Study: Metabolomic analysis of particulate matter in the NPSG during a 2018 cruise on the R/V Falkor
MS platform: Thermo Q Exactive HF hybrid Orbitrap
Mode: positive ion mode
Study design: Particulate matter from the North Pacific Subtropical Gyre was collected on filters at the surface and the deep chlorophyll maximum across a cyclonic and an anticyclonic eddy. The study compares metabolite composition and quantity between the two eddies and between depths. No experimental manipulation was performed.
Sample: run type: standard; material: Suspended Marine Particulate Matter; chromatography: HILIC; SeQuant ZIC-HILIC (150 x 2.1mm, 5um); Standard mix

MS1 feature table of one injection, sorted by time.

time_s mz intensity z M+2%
947 255.123 3.7e4 - -
948 253.965 3.5e4 - -
948 136.105 3.4e4 - -
948 283.154 3.2e4 - -
948 90.056 3.1e4 - -
949 75.100 4.9e4 - -
949 161.013 3.8e4 - -
949 254.999 3.7e4 - -
949 96.056 3.1e4 - -
949 280.999 3.1e4 - -
949 183.032 6.8e4 - -
949 180.102 3.4e4 - -
949 115.123 3.0e4 - -
950 102.128 3.8e4 - -
950 152.107 3.1e4 - -
951 170.089 3.5e4 - -
952 115.059 3.8e4 - -
952 285.170 3.6e4 - -
952 133.101 3.5e4 - -
953 183.036 7.9e4 - -
953 232.119 3.5e4 - -
953 163.133 3.0e4 - -
954 243.207 3.3e4 - -
954 605.892 3.1e4 - -
954 258.134 3.0e4 - -
954 201.001 3.0e4 - -
955 74.033 3.9e4 - -
956 285.975 3.4e4 - -
956 249.185 3.4e4 - -
956 187.144 3.2e4 - -
957 108.056 4.4e4 - -
957 649.883 4.1e4 - -
957 712.878 3.7e4 - -
958 253.144 3.5e4 - -
958 412.948 3.4e4 - -
959 115.123 4.1e4 - -
959 135.081 4.0e4 - -
959 153.077 3.2e4 - -
959 140.082 5.4e4 - -
959 80.980 3.8e4 - -
960 126.103 3.1e4 - -
961 280.999 3.1e4 - -
961 603.894 3.1e4 - -
961 102.029 3.1e4 - -
962 123.112 4.3e4 - -
962 269.138 3.1e4 - -
962 101.053 3.1e4 - -
963 167.061 4.8e4 - -
963 480.940 4.5e4 - -
963 455.962 3.4e4 - -
963 350.217 3.1e4 - -
964 177.055 4.9e4 - -
964 324.202 4.4e4 - -
964 290.269 3.2e4 - -
964 145.979 3.1e4 - -
965 151.148 3.1e4 - -
966 227.304 3.9e4 - -
967 112.087 5.3e4 - -
967 253.965 3.9e4 - -
967 151.123 3.8e4 - -
967 227.024 3.4e4 - -
967 331.962 3.2e4 - -
968 139.087 3.7e4 - -
968 117.103 3.4e4 - -
969 244.155 3.1e4 - -
969 178.083 4.8e4 - -
969 647.884 4.6e4 - -
969 201.001 3.7e4 - -
969 543.942 3.3e4 - -
969 108.081 3.0e4 - -
970 143.003 3.4e4 - -
971 284.295 3.3e4 - -
971 289.000 3.3e4 - -
971 88.051 3.3e4 - -
972 144.052 7.6e4 - -
972 223.021 3.4e4 - -
972 272.009 3.1e4 - -
973 199.181 3.8e4 - -
973 96.081 3.4e4 - -
973 278.212 3.3e4 - -
973 192.954 3.1e4 - -
973 312.016 3.1e4 - -
974 202.040 4.4e4 - -
974 174.113 4.3e4 - -
974 150.091 3.9e4 - -
974 280.002 3.5e4 - -
974 605.892 3.2e4 - -
975 367.094 4.2e4 - -
975 280.999 3.9e4 - -
975 277.199 3.3e4 - -
976 370.991 4.1e4 - -
976 90.055 3.6e4 - -
976 123.141 3.5e4 - -
977 197.154 4.3e4 - -
977 167.050 3.7e4 - -
978 218.139 3.7e4 - -
978 348.202 4.4e4 - -
978 253.144 3.3e4 - -
980 149.096 4.3e4 - -
980 177.127 3.3e4 - -
